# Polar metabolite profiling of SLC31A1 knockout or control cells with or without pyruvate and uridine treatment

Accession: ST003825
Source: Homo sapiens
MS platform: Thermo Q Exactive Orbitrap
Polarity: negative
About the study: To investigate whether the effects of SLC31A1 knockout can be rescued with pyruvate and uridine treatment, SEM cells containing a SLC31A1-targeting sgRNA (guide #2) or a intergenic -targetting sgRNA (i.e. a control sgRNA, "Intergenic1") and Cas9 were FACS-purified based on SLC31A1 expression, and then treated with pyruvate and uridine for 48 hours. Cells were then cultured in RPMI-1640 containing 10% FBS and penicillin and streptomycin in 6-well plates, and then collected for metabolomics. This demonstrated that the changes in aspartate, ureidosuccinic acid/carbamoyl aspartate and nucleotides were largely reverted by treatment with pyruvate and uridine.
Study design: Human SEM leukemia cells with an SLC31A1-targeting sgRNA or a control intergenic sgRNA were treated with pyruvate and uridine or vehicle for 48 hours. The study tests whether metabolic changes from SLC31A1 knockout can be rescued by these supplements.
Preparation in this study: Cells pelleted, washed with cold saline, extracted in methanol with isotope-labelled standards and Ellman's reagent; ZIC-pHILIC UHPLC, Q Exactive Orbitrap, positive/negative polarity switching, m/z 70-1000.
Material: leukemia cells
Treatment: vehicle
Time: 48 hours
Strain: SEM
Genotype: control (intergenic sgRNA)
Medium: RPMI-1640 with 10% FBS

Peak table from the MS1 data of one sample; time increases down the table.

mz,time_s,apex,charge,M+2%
435.077,474,2.1e5,-,-
351.056,474,2.1e5,-,-
343.035,474,2.1e5,1,-
101.005,474,1.9e5,-,-
223.046,474,1.8e5,-,-
345.067,474,1.5e5,-,-
405.087,474,1.4e5,-,-
366.971,474,1.3e5,-,-
368.091,474,1.2e5,-,-
433.061,474,1.1e5,-,-
374.114,474,1.0e5,-,-
448.079,474,1.0e5,-,-
341.019,475,1.5e6,1,-
313.024,475,1.3e6,1,-
459.045,475,3.5e5,1,-
208.986,475,1.6e6,-,-
71.014,475,1.3e6,-,-
228.993,475,9.8e5,-,-
316.991,475,7.9e5,1,-
338.078,475,6.2e5,-,-
249.043,475,4.4e5,-,-
189.041,475,4.4e5,-,-
323.009,475,4.3e5,1,-
229.977,475,3.6e5,-,-
295.013,475,3.2e5,-,-
335.062,475,2.5e5,-,-
391.001,475,2.4e5,-,-
237.062,475,1.8e5,-,-
229.036,475,1.8e5,-,-
350.976,475,1.6e5,-,-
403.556,475,1.5e5,-,-
431.051,475,1.3e5,-,-
378.077,475,1.3e5,-,-
272.090,475,1.1e5,-,-
320.999,477,1.5e6,-,-
152.996,477,3.3e5,-,-
102.020,477,3.1e5,-,-
363.094,477,2.1e5,-,-
357.069,477,2.0e5,-,-
326.073,477,1.8e5,-,-
241.035,477,1.6e5,-,-
381.080,477,1.3e5,-,-
283.045,477,1.2e5,-,-
155.000,478,6.9e5,-,-
72.993,478,2.7e5,-,-
315.057,478,2.0e5,-,-
315.034,478,1.7e5,-,-
375.057,478,1.6e5,-,-
284.054,478,1.4e5,-,-
297.047,478,1.3e5,-,-
311.063,480,1.4e6,1,-
226.013,480,8.5e5,-,-
135.040,480,6.4e5,-,-
218.031,480,3.8e5,-,-
343.052,480,3.3e5,-,-
228.000,480,2.5e5,-,-
469.030,480,2.4e5,-,-
441.035,480,1.8e5,-,-
497.024,480,1.7e5,-,-
246.047,480,1.7e5,-,-
467.106,480,1.6e5,-,-
322.994,480,1.5e5,-,-
319.031,480,1.5e5,-,-
437.073,480,1.5e5,-,-
244.986,480,1.2e5,-,-
244.023,480,1.1e5,-,-
371.047,481,2.1e5,-,-
214.996,481,1.3e6,-,-
249.025,481,1.3e6,1,-
155.000,481,7.7e5,-,-
305.016,481,2.6e5,-,-
273.073,481,2.5e5,-,-
349.059,481,1.6e5,-,-
347.062,481,1.4e5,-,-
366.056,481,1.3e5,-,-
383.047,483,1.3e6,1,2
149.046,483,5.8e5,-,-
148.022,483,5.3e5,-,-
178.975,483,3.3e5,-,-
364.058,483,2.8e5,-,-
390.036,483,2.6e5,-,-
259.985,483,2.5e5,-,-
276.988,483,2.5e5,-,-
395.064,483,2.3e5,-,-
377.035,483,2.0e5,-,-
540.986,483,1.9e5,-,-
73.029,483,1.9e5,-,-
318.036,483,1.8e5,-,-
586.993,483,1.8e5,-,-
369.013,483,1.7e5,-,-
426.937,483,1.7e5,-,-
445.099,483,1.7e5,-,-
433.061,483,1.6e5,-,-
260.992,483,1.6e5,-,-
405.029,483,1.2e5,-,-
593.942,483,1.2e5,-,-
391.033,484,1.1e6,-,-
365.054,484,9.7e5,-,-
210.983,484,6.0e5,-,-
202.973,484,5.1e5,-,-
